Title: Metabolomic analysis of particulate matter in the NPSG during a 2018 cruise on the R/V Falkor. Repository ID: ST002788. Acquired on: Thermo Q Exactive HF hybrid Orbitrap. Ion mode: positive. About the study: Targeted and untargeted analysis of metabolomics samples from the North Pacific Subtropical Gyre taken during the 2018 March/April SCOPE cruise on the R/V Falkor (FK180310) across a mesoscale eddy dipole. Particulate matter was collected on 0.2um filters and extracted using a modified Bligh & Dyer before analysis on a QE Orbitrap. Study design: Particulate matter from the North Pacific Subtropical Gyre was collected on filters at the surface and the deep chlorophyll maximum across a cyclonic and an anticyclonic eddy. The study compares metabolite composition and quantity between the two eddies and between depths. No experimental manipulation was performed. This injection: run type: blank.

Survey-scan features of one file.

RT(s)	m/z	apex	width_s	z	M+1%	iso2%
1241	708.312	3.7e5	33	-	-	-
1241	497.856	1.1e6	52	-	-	-
1241	812.804	5.0e5	16	-	-	-
1241	759.823	4.9e5	10	-	-	-
1241	444.873	3.5e5	32	-	-	-
1242	526.883	1.1e7	85	-	-	-
1242	508.847	7.3e6	64	-	-	-
1242	592.803	3.9e6	64	-	-	-
1242	358.918	3.7e6	88	-	-	-
1242	853.794	2.1e6	47	1	19	-
1242	276.914	1.6e6	85	-	-	-
1242	236.922	1.4e6	93	-	-	-
1242	864.784	1.3e6	49	-	-	-
1242	813.775	7.8e5	33	-	-	-
1242	487.868	7.2e5	61	-	-	-
1242	320.904	5.2e5	87	-	-	-
1242	697.322	5.2e5	40	-	-	-
1242	129.332	4.8e5	7	-	-	-
1242	700.765	4.6e5	43	-	-	-
1242	835.757	4.5e5	24	-	-	-
1242	602.849	3.9e5	33	-	-	-
1243	168.946	5.3e7	103	1	1	1
1243	318.900	2.2e7	87	-	-	-
1243	296.918	1.6e7	94	-	-	-
1243	486.839	1.2e7	69	-	-	-
1243	632.847	1.0e7	68	-	-	-
1243	548.865	9.8e6	72	1	8	5
1243	208.939	6.7e6	96	-	-	-
1243	800.812	6.4e6	60	-	-	-
1243	592.829	5.9e6	63	-	-	-
1243	636.794	4.3e6	61	-	-	-
1243	694.848	4.2e6	72	-	-	-
1243	658.775	4.2e6	61	-	-	-
1243	685.829	3.3e6	55	1	15	-
1243	130.958	2.8e6	103	-	-	-
1243	778.830	2.6e6	61	1	13	-
1243	623.829	1.8e6	52	-	-	-
1243	826.739	1.3e6	45	-	-	-
1243	603.819	1.1e6	58	-	-	-
1243	477.843	7.6e5	78	-	-	-
